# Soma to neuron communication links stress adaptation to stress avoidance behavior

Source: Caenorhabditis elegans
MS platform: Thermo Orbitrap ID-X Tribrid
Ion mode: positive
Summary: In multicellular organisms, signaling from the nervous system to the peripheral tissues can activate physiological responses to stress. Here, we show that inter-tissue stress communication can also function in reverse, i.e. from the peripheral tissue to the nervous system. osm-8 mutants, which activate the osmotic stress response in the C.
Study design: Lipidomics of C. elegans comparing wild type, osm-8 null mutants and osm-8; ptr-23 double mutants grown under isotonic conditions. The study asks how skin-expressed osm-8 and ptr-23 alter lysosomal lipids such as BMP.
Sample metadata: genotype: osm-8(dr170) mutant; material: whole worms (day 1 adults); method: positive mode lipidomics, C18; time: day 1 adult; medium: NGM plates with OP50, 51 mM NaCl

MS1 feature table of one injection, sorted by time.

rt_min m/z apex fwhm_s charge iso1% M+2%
20.45 790.7646 8.3e5 5 - - -
20.45 748.7172 6.3e5 6 - - -
20.45 961.8006 3.9e5 11 1 68 -
20.45 886.7780 3.3e5 21 - - -
20.45 990.8482 2.9e5 12 1 99 -
20.45 925.7250 2.5e5 5 - - -
20.45 718.7071 2.3e5 6 - - -
20.45 861.6934 2.1e5 9 1 74 -
20.45 1027.8501 1.5e5 9 - - -
20.45 518.3684 1.0e5 79 - - -
20.45 478.3372 9.1e4 15 - - -
20.48 746.7020 2.1e5 6 - - -
20.48 601.4712 1.2e5 29 - - -
20.48 1002.8477 1.2e5 6 1 62 -
20.50 1085.9549 8.4e5 6 1 62 23
20.50 1099.9701 6.1e5 6 1 73 -
20.50 953.8360 6.0e5 11 - - -
20.50 887.7090 5.7e5 6 1 58 -
20.50 809.7420 5.5e5 6 - - -
20.50 754.6911 4.0e5 6 - - -
20.50 974.8159 3.8e5 6 1 57 -
20.50 785.6629 1.9e5 6 - - -
20.50 462.3420 9.2e4 12 - - -
20.53 912.7907 6.0e5 8 - - -
20.53 791.8041 5.6e5 6 - - -
20.53 732.7225 2.9e5 5 - - -
20.53 1024.8653 1.5e5 15 1 92 -
20.53 987.8194 1.3e5 8 - - -
20.55 964.8316 5.9e5 8 1 68 -
20.55 899.7097 3.4e5 8 1 57 -
20.55 444.2953 2.1e5 107 - - -
20.55 418.3161 1.6e5 31 - - -
20.55 261.1484 1.3e5 61 - - -
20.58 915.8194 6.6e5 11 - - -
20.58 849.6935 4.0e5 12 1 66 -
20.58 1010.8503 3.4e5 8 1 60 -
20.58 433.2988 1.3e5 110 - - -
20.58 578.3895 1.1e5 23 - - -
20.58 540.5348 1.0e5 44 - - -
20.60 768.7067 8.8e5 8 1 45 17
20.60 875.7093 2.8e5 17 1 77 -
20.60 448.3266 2.0e5 40 - - -
20.60 356.2430 1.4e5 25 - - -
20.63 837.6930 7.6e5 12 - - -
20.63 992.8630 7.6e5 9 1 74 -
20.63 913.7245 5.0e5 6 1 56 -
20.63 811.6784 5.0e5 6 1 55 -
20.63 468.3893 4.0e5 384 - - -
20.63 1012.8660 2.9e5 8 1 63 -
20.63 338.3416 1.2e5 90 - - -
20.63 463.3094 1.2e5 61 - - -
20.63 472.3630 1.0e5 68 - - -
20.63 452.2488 9.3e4 11 - - -
20.63 283.2629 9.0e4 11 - - -
20.63 297.2423 8.8e4 20 - - -
20.65 749.7131 7.3e5 6 - - -
20.65 750.5580 6.2e5 418 1 58 -
20.65 734.7014 5.7e5 5 1 59 -
20.65 900.7899 4.8e5 8 - - -
20.65 863.7088 4.0e5 9 1 53 -
20.65 1004.8637 2.2e5 9 - - -
20.65 1018.8786 2.1e5 8 - - -
20.65 439.3820 1.5e5 34 - - -
20.65 461.3664 1.3e5 55 - - -
20.65 358.2223 1.2e5 28 - - -
20.65 389.2725 1.1e5 20 - - -
20.65 532.3842 1.1e5 43 - - -
20.65 277.1796 9.5e4 18 - - -
20.65 405.2673 9.2e4 12 - - -
20.65 506.3683 9.0e4 15 - - -
20.68 962.8149 8.5e5 8 1 78 -
20.68 289.2565 1.4e5 29 - - -
20.68 530.4046 8.9e4 12 - - -
20.71 825.6938 5.5e5 6 1 46 -
20.71 799.6774 2.0e5 6 - - -
20.71 560.3789 1.3e5 53 - - -
20.71 370.2586 1.1e5 15 - - -
20.73 748.7172 4.4e5 8 - - -
20.73 901.7241 2.9e5 8 1 56 -
20.73 889.7240 2.5e5 8 1 72 -
20.73 476.3215 2.1e5 66 - - -
20.73 502.3371 2.0e5 32 - - -
20.73 752.7448 1.8e5 24 - - -
20.73 557.4450 1.8e5 41 - - -
20.73 474.3422 1.8e5 63 - - -
20.73 546.3634 1.2e5 49 - - -
20.73 360.2741 1.0e5 20 - - -
20.76 804.8159 6.3e5 8 - - -
20.76 838.6966 5.5e5 5 - - -
20.76 420.2953 2.2e5 29 - - -
20.76 903.7393 1.5e5 15 - - -
20.76 508.3478 1.4e5 18 - - -
20.76 492.3529 1.1e5 78 - - -
20.76 534.3269 1.0e5 18 - - -
20.78 540.4468 3.7e5 374 - - -
20.78 601.4713 1.5e5 55 - - -
20.78 394.3525 1.2e5 58 - - -
20.78 295.1901 1.0e5 9 - - -
20.81 994.8790 7.6e5 11 1 75 -
20.81 644.4941 3.6e5 358 - - -
20.81 976.8315 2.2e5 6 1 81 -
20.81 853.8037 1.9e5 15 - - -
20.81 732.5468 1.8e5 66 - - -
20.81 488.3578 1.7e5 29 - - -
20.81 419.3150 1.0e5 9 - - -
20.83 878.7276 2.5e5 11 - - -
20.83 672.5254 2.5e5 368 - - -
20.83 290.2687 1.4e5 28 - - -
20.83 629.5025 1.3e5 15 - - -
20.83 506.4199 1.1e5 9 - - -
20.83 428.3367 9.6e4 8 - - -
20.86 962.8162 8.8e5 8 1 61 -
20.86 1006.8783 7.8e5 8 1 52 -
20.86 867.8178 2.5e5 14 - - -
20.86 659.5133 1.6e5 272 - - -
20.86 332.2066 1.2e5 8 - - -
20.86 453.3976 1.2e5 25 - - -
20.86 346.2587 8.9e4 12 - - -
20.88 1020.8941 4.8e5 8 - - -
20.88 390.2848 2.1e5 100 - - -
20.88 374.2171 1.1e5 21 - - -
20.88 576.3737 1.1e5 62 - - -
20.91 891.7409 4.3e5 5 1 60 -
20.91 694.6701 3.3e5 11 - - -
20.94 820.8111 7.7e5 6 - - -
20.94 853.7237 6.1e5 9 1 61 -
20.94 764.7490 4.7e5 8 - - -
20.94 658.5098 3.9e5 378 - - -
20.94 532.3476 1.3e5 37 - - -
20.96 886.8602 7.4e5 6 - - -
20.96 996.8947 7.2e5 15 1 94 -
20.96 1008.8923 5.8e5 8 1 70 -
20.96 575.5029 2.5e5 12 - - -
20.99 710.6959 1.5e5 11 - - -
21.01 394.2796 1.7e5 55 - - -
21.01 752.5644 1.4e5 82 - - -
21.04 881.8344 3.0e5 20 - - -
21.04 541.4501 1.8e5 75 - - -
21.04 420.2591 1.2e5 9 - - -
21.06 452.3944 3.3e5 161 - - -
21.06 978.8466 3.0e5 17 1 95 -
21.06 855.7377 1.5e5 17 - - -
21.06 589.5184 1.4e5 15 - - -
21.09 895.8505 4.0e5 17 - - -
21.11 867.7407 6.6e5 6 1 54 -
21.11 1010.9097 5.1e5 8 1 83 -
21.11 496.4206 4.0e5 420 - - -
21.11 1022.9074 2.5e5 18 - - -
21.11 585.4761 1.6e5 40 - - -
21.11 348.2378 1.2e5 27 - - -
21.11 390.2484 1.1e5 14 - - -
21.14 966.8475 5.9e5 17 1 77 -
21.14 968.8632 5.5e5 6 - - -
21.14 556.4417 4.1e5 407 - - -
21.14 1024.9252 3.2e5 5 1 59 -
21.14 416.3003 1.7e5 24 - - -
21.16 881.7541 6.4e5 11 - - -
21.16 909.8642 3.7e5 18 1 34 -
21.16 571.4608 2.5e5 98 - - -
21.16 483.4084 2.0e5 198 - - -
21.16 908.8046 1.8e5 8 - - -
21.16 316.2116 1.7e5 21 - - -
21.16 703.5394 1.6e5 43 - - -
21.19 526.4311 7.7e5 389 - - -
21.19 893.7558 7.5e5 11 1 78 -
21.19 688.5203 2.4e5 140 - - -
21.19 603.5343 1.9e5 14 - - -
21.19 294.2063 1.3e5 229 - - -
21.19 896.8538 1.3e5 12 - - -
21.19 790.5878 1.2e5 20 - - -
21.21 290.2689 9.6e4 141 - - -
21.24 902.7575 6.6e5 5 - - -
21.24 600.4679 4.2e5 112 - - -
21.24 628.4991 3.6e5 78 - - -
21.24 896.8051 3.4e5 9 1 74 -
21.24 424.3631 2.2e5 111 - - -
21.24 869.7530 2.1e5 11 - - -
21.24 274.2740 1.8e5 284 - - -
21.24 329.2467 1.8e5 37 - - -
21.24 408.3681 1.5e5 38 - - -
21.24 617.5498 1.5e5 11 - - -
21.27 482.4049 6.7e5 376 - - -
21.27 570.4573 6.3e5 386 - - -
21.27 910.8217 5.6e5 11 1 43 -
21.27 512.4155 4.9e5 248 - - -
21.27 584.4730 3.7e5 371 - - -
21.27 765.5772 3.7e5 140 1 33 -
21.27 922.7908 3.1e5 11 - - -
21.27 432.3317 2.5e5 152 - - -
21.27 371.3155 1.6e5 454 - - -
21.27 469.3926 1.4e5 102 - - -
21.27 858.7902 1.4e5 8 - - -
21.27 394.3525 1.3e5 35 - - -
21.27 506.4202 1.1e5 53 - - -
21.27 458.4202 9.8e4 12 - - -
21.27 318.1909 9.7e4 24 - - -
21.27 373.9628 9.2e4 21 - - -
21.29 895.7716 7.9e5 6 1 48 -
21.29 923.8785 3.7e5 24 1 28 -
21.29 884.8051 2.4e5 8 1 78 -
21.29 461.3666 1.4e5 313 - - -
21.29 377.3258 1.0e5 15 - - -
21.32 702.5359 2.9e5 390 - - -
21.32 981.8655 2.8e5 6 - - -
21.32 615.4869 2.5e5 96 1 23 -
21.32 834.7904 2.5e5 11 - - -
21.32 1026.9423 2.2e5 11 1 65 -
21.32 465.3766 1.7e5 40 - - -
21.32 746.5622 1.6e5 356 - - -
21.32 497.4240 1.4e5 21 - - -
21.32 261.1484 9.3e4 306 - - -
21.32 458.3110 9.0e4 23 - - -
21.34 886.8220 8.8e5 9 1 57 -
21.34 860.8061 7.2e5 15 1 50 -
21.34 872.8063 7.2e5 8 1 54 -
21.34 921.7872 5.1e5 9 - - -
21.34 438.3787 4.8e5 100 1 24 -
21.34 909.7877 3.7e5 9 1 59 -
21.34 980.8619 2.5e5 8 - - -
21.34 527.4346 2.3e5 372 - - -
21.34 846.7902 2.3e5 12 - - -
21.34 453.3976 1.1e5 17 - - -
21.37 980.8881 6.1e5 9 1 71 55
21.37 898.8215 3.8e5 9 1 89 -
21.37 257.1681 2.9e5 364 - - -
21.37 557.4452 1.4e5 139 - - -
21.37 513.4189 1.4e5 310 - - -
21.37 923.7985 1.3e5 17 - - -
21.37 464.4308 1.3e5 45 - - -
21.39 848.8059 8.7e5 8 1 48 -
21.39 977.9263 8.3e5 20 1 41 -
21.39 984.8946 7.7e5 6 - - -
21.39 900.8373 7.3e5 12 - - -
21.39 935.8028 6.7e5 6 - - -
21.39 764.5737 6.6e5 138 - - -
21.39 614.4835 5.9e5 312 - - -
21.39 912.8367 4.1e5 9 1 67 -
21.39 385.3463 2.8e5 324 1 36 -
21.39 937.8938 2.0e5 20 - - -
21.39 716.5514 1.6e5 157 - - -
21.39 925.8410 1.5e5 12 - - -
21.39 822.7902 1.2e5 8 1 50 -
21.39 267.1590 1.2e5 9 - - -
21.39 460.2692 9.6e4 303 - - -
21.39 478.4461 8.7e4 55 - - -
21.42 868.8237 2.7e5 8 - - -
21.42 926.8527 2.3e5 9 - - -
21.44 339.1921 1.1e5 23 - - -
21.47 701.6931 5.4e5 6 - - -
21.47 836.8060 3.6e5 8 1 63 -
21.47 1361.3521 3.6e5 6 - - -
21.47 502.3161 2.5e5 66 - - -
21.47 994.8794 1.9e5 8 1 82 -
21.47 266.2436 1.6e5 12 - - -
21.47 252.2280 1.1e5 8 - - -
21.47 645.4976 1.0e5 205 - - -
21.49 958.9142 4.7e5 8 1 60 -
21.49 901.8405 4.5e5 14 - - -
21.52 1028.9573 8.8e5 11 1 77 -
21.52 850.8219 6.7e5 9 1 78 -
21.52 914.8527 6.7e5 8 1 73 -
21.52 985.8952 6.4e5 8 - - -
21.52 991.9427 5.0e5 14 1 35 -
21.52 256.2634 4.4e5 313 - - -
21.52 996.8940 1.7e5 17 1 78 -
21.52 927.8553 1.5e5 14 - - -
21.52 289.2565 1.3e5 299 - - -
21.52 949.8193 1.1e5 6 1 87 -
21.52 940.8687 9.9e4 8 1 76 -
21.55 984.8947 6.1e5 8 - - -
21.55 928.8684 3.7e5 11 1 78 -
21.55 1042.9725 2.7e5 6 1 88 -
21.55 951.9090 2.3e5 23 1 28 -
21.55 999.9113 2.1e5 14 - - -
21.55 911.8021 1.3e5 8 - - -
21.55 415.2114 1.2e5 286 1 39 -
21.55 1013.9278 1.1e5 14 - - -
21.55 419.3155 1.1e5 298 - - -
21.55 987.9495 1.0e5 14 - - -
21.57 946.9144 8.0e5 6 1 81 20
21.57 960.9302 6.9e5 8 1 74 24
21.57 480.3956 3.4e5 80 - - -
21.57 937.8190 2.8e5 6 1 55 -
21.57 577.5552 1.0e5 6 - - -
21.60 279.1590 8.5e5 622 1 21 -
21.60 1017.9606 6.8e5 12 1 33 -
21.60 460.3631 4.5e5 470 - - -
21.60 284.2947 2.8e5 150 - - -
21.60 896.8540 1.4e5 9 - - -
21.62 1030.9703 4.5e5 15 1 81 30
21.62 951.8348 2.5e5 8 1 65 -
21.62 895.8086 1.5e5 11 - - -
21.62 925.8195 1.2e5 8 1 56 -
21.62 935.9150 1.1e5 14 - - -
21.67 288.2532 7.3e5 310 - - -
21.67 944.8994 3.9e5 8 1 68 -
21.67 1005.9578 2.3e5 21 1 33 -
21.67 942.8843 2.1e5 9 1 78 -
21.67 1019.9740 1.1e5 15 1 51 -
21.67 957.8989 1.1e5 11 - - -
21.70 989.9300 7.1e5 21 - - -
21.70 930.8835 5.9e5 17 1 72 -
21.70 879.8561 3.7e5 11 1 31 6
21.70 939.8344 1.2e5 8 1 70 -
21.72 974.9458 3.0e5 12 1 68 17
21.72 909.8244 2.0e5 8 1 58 -
21.72 988.9617 1.7e5 9 1 79 -
21.75 949.8977 8.8e5 20 - - -
21.75 464.3732 4.5e5 313 - - -
21.75 1044.9885 2.0e5 14 1 71 32
21.75 965.8506 1.7e5 11 1 65 -
21.75 1181.0622 1.4e5 8 1 74 -
21.77 979.8662 1.7e5 7 1 71 -
21.77 834.8270 1.3e5 5 - - -
21.77 1059.0043 1.1e5 9 1 63 27
21.80 892.8684 6.2e5 6 1 64 22
21.80 921.9016 1.2e5 6 - - -
21.82 946.9147 1.3e5 11 - - -
21.84 963.9144 7.6e5 6 1 37 9
21.84 991.9447 2.2e5 8 - - -
21.84 967.8663 9.1e4 6 1 67 -
21.86 1263.1869 2.2e5 4 1 101 49
21.86 1028.9578 1.2e5 14 1 94 -
21.87 1209.0939 1.3e5 9 1 92 37
21.90 263.2692 2.8e5 301 - - -
21.90 932.9000 1.7e5 6 - - -
21.90 993.8819 8.9e4 9 1 67 -
21.93 1239.0985 2.3e5 4 1 94 47
21.95 1002.9423 7.6e5 5 1 75 -
21.96 862.8580 1.0e5 4 1 63 -
21.97 1016.9578 4.6e5 11 1 70 -
21.97 1253.1144 1.3e5 4 1 101 40
21.99 1042.9733 1.4e5 6 1 81 -
22.04 890.8164 2.7e5 3 - - -
22.04 829.7981 1.1e5 3 - - -
22.04 834.7546 9.4e4 3 1 58 -
22.05 1005.9613 1.6e5 6 1 38 13
22.08 1019.9752 9.1e4 13 1 32 -
22.10 1267.1298 1.2e5 4 1 81 47
22.13 1030.9732 4.4e5 4 1 80 29
22.13 1059.0047 1.5e5 6 1 77 -
22.14 1281.1457 9.1e4 4 1 105 53
22.16 1044.9890 2.9e5 5 1 79 30
22.16 1073.0213 1.0e5 5 1 77 37
22.23 1163.0520 1.1e5 5 1 89 39
22.24 1033.9924 9.1e4 5 1 31 -
22.33 1059.0047 1.3e5 5 1 94 37
22.44 1191.0829 2.1e5 5 1 88 34
22.66 1219.1146 1.7e5 5 1 79 40
22.92 902.8171 1.8e5 2 - - -
22.92 916.8325 1.6e5 2 1 70 -
22.92 889.8047 1.2e5 2 1 87 -
22.92 862.7858 9.4e4 2 - - -
24.07 902.8172 1.2e5 2 1 75 -
24.07 916.8326 1.2e5 3 1 66 -
24.07 888.8010 1.2e5 2 1 82 -
25.32 488.3944 1.1e5 286 - - -
25.32 438.3488 9.5e4 288 - - -
25.52 414.2694 4.1e5 201 - - -
25.58 473.2644 1.4e5 281 - - -
25.89 251.9695 1.1e5 264 - - -
26.03 450.3409 1.8e5 167 - - -
26.04 277.9219 9.3e4 198 - - -
26.04 450.3575 1.8e5 289 - - -
26.06 449.3372 5.6e5 168 - - -
26.07 437.3453 6.6e5 286 - - -
26.07 310.2351 1.9e5 226 - - -
26.29 443.3340 1.2e5 115 - - -
26.35 281.9521 3.7e5 7 - - -
26.35 363.9550 3.1e5 7 - - -
26.35 284.9932 1.8e5 7 - - -
26.35 445.9574 1.1e5 5 - - -
26.38 280.9541 5.8e5 7 - - -
26.38 362.9572 5.3e5 6 - - -
26.38 556.9955 5.1e5 6 - - -
26.38 638.9988 3.5e5 6 - - -
26.38 271.9729 3.5e5 7 - - -
26.38 296.2080 3.4e5 5 - - -
26.38 340.2341 3.0e5 5 - - -
26.38 284.9722 2.6e5 6 - - -
26.38 262.9814 2.4e5 8 - - -
26.38 282.9496 2.3e5 7 - - -
26.38 344.9844 2.2e5 7 - - -
26.38 444.9602 1.9e5 6 - - -
26.38 364.9526 1.9e5 6 - - -
26.38 255.1815 1.7e5 6 - - -
26.38 435.9789 1.4e5 7 - - -
26.38 517.9820 1.4e5 7 - - -
26.38 526.9632 1.3e5 6 - - -
26.38 285.1305 1.0e5 32 - - -
26.38 282.9776 9.7e4 7 - - -
26.40 265.1045 9.9e4 44 - - -
26.43 292.9595 1.6e5 6 - - -
26.48 284.8697 1.3e5 6 - - -
26.48 306.8516 1.2e5 6 - - -
26.48 262.8877 9.4e4 8 - - -
26.56 271.1149 2.0e5 32 - - -
26.56 267.1199 1.6e5 35 - - -
26.56 337.1620 8.9e4 114 - - -
26.56 288.9919 8.7e4 8 - - -
26.94 353.2367 1.0e5 110 - - -
27.17 269.1383 1.1e5 30 - - -
27.37 269.1381 1.1e5 12 - - -
27.55 269.1385 1.3e5 29 - - -
28.21 269.1385 1.4e5 76 - - -
28.28 468.2801 8.8e4 151 - - -
29.30 269.1384 1.3e5 11 - - -
